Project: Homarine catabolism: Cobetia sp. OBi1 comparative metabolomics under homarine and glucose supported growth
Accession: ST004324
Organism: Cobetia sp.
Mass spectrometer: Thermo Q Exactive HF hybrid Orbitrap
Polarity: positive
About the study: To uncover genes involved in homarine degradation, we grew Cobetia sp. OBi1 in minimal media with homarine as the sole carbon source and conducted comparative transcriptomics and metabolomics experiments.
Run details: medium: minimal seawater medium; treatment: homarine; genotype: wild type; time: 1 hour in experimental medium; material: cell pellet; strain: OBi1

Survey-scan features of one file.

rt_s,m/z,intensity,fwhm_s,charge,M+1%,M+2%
633,115.095,1.1e4,48,-,-,-
633,140.143,8.3e3,14,-,-,-
633,169.002,7.6e3,9,-,-,-
634,354.099,3.8e4,40,-,-,-
634,374.099,3.7e4,9,-,-,-
634,429.016,1.2e4,27,-,-,-
634,384.978,1.2e4,19,-,-,-
634,161.128,1.1e4,21,-,-,-
634,261.058,1.1e4,6,-,-,-
634,212.212,1.0e4,29,-,-,-
634,338.056,1.0e4,31,-,-,-
634,196.013,8.9e3,14,-,-,-
634,183.993,8.2e3,13,-,-,-
635,341.104,7.1e4,37,-,-,-
635,259.148,5.6e4,59,-,-,-
635,329.025,4.2e4,5,-,-,-
635,284.197,3.4e4,21,-,-,-
635,269.035,3.4e4,37,-,-,-
635,603.112,2.9e4,4,-,-,-
635,182.165,2.5e4,54,-,-,-
635,354.051,2.1e4,38,-,-,-
635,125.107,2.0e4,57,-,-,-
635,288.069,1.7e4,5,-,-,-
635,140.986,1.2e4,41,-,-,-
635,397.973,9.1e3,12,-,-,-
635,274.176,8.9e3,8,-,-,-
635,117.139,8.6e3,8,-,-,-
635,268.154,8.4e3,34,-,-,-
635,198.017,8.1e3,24,-,-,-
636,174.087,5.5e4,20,-,-,-
636,149.014,3.7e4,73,-,-,-
636,597.104,2.7e4,4,-,-,-
636,312.041,2.2e4,35,-,-,-
636,541.050,2.0e4,5,-,-,-
636,94.042,1.8e4,18,-,-,-
636,248.076,1.5e4,11,-,-,-
636,266.087,1.4e4,10,-,-,-
636,262.148,1.3e4,7,-,-,-
636,100.040,1.1e4,36,-,-,-
637,89.080,5.3e4,157,-,-,-
637,849.201,2.1e4,4,-,-,-
637,126.091,8.3e3,26,-,-,-
638,339.140,3.8e4,13,-,-,-
638,575.120,2.1e4,20,-,-,-
638,473.020,1.3e4,4,-,-,-
638,329.280,1.1e4,11,-,-,-
639,60.058,8.3e4,4,-,-,-
639,827.215,3.5e4,18,-,-,-
639,106.053,3.2e4,8,-,-,-
639,118.123,1.9e4,60,-,-,-
639,156.150,1.4e4,19,-,-,-
639,171.186,1.2e4,34,-,-,-
639,94.053,9.3e3,39,-,-,-
640,277.199,2.6e4,37,-,-,-
640,138.066,2.0e4,41,-,-,-
640,383.399,1.3e4,18,-,-,-
640,173.128,1.2e4,37,-,-,-
640,68.050,9.7e3,5,-,-,-
640,279.159,9.1e3,11,-,-,-
640,171.138,8.9e3,12,-,-,-
641,132.066,8.2e4,12,-,-,-
641,353.121,2.2e4,13,-,-,-
641,120.995,1.5e4,9,-,-,-
641,158.118,1.1e4,12,-,-,-
641,244.264,9.7e3,14,-,-,-
642,225.207,3.8e4,162,-,-,-
642,215.102,1.2e4,8,-,-,-
642,302.305,1.1e4,14,-,-,-
642,61.061,1.1e4,17,-,-,-
642,187.126,7.5e3,7,-,-,-
642,399.161,8.8e4,11,1,18,-
642,562.178,4.5e4,9,-,-,-
642,176.092,3.6e4,36,-,-,-
642,135.076,2.8e4,23,-,-,-
642,342.176,2.6e4,17,-,-,-
642,128.042,2.5e4,9,-,-,-
642,257.153,2.4e4,15,-,-,-
642,343.295,2.2e4,20,-,-,-
642,92.068,1.7e4,10,-,-,-
642,210.197,1.4e4,44,-,-,-
642,106.075,1.3e4,45,-,-,-
642,285.755,1.2e4,8,-,-,-
642,119.083,1.0e4,6,-,-,-
642,166.097,1.0e4,21,-,-,-
642,155.118,7.8e3,7,-,-,-
643,332.082,8.9e4,17,1,22,-
643,100.087,3.0e4,81,-,-,-
643,287.374,2.9e4,10,-,-,-
643,106.053,2.6e4,4,-,-,-
643,390.087,2.5e4,14,-,-,-
643,144.138,2.0e4,45,-,-,-
643,133.134,2.0e4,57,-,-,-
643,373.110,1.9e4,12,-,-,-
643,144.080,1.7e4,13,-,-,-
643,244.191,1.6e4,18,-,-,-
643,104.016,1.5e4,7,-,-,-
643,120.011,1.5e4,11,-,-,-
643,107.071,1.5e4,18,-,-,-
643,216.096,1.5e4,16,-,-,-
643,114.559,1.5e4,28,-,-,-
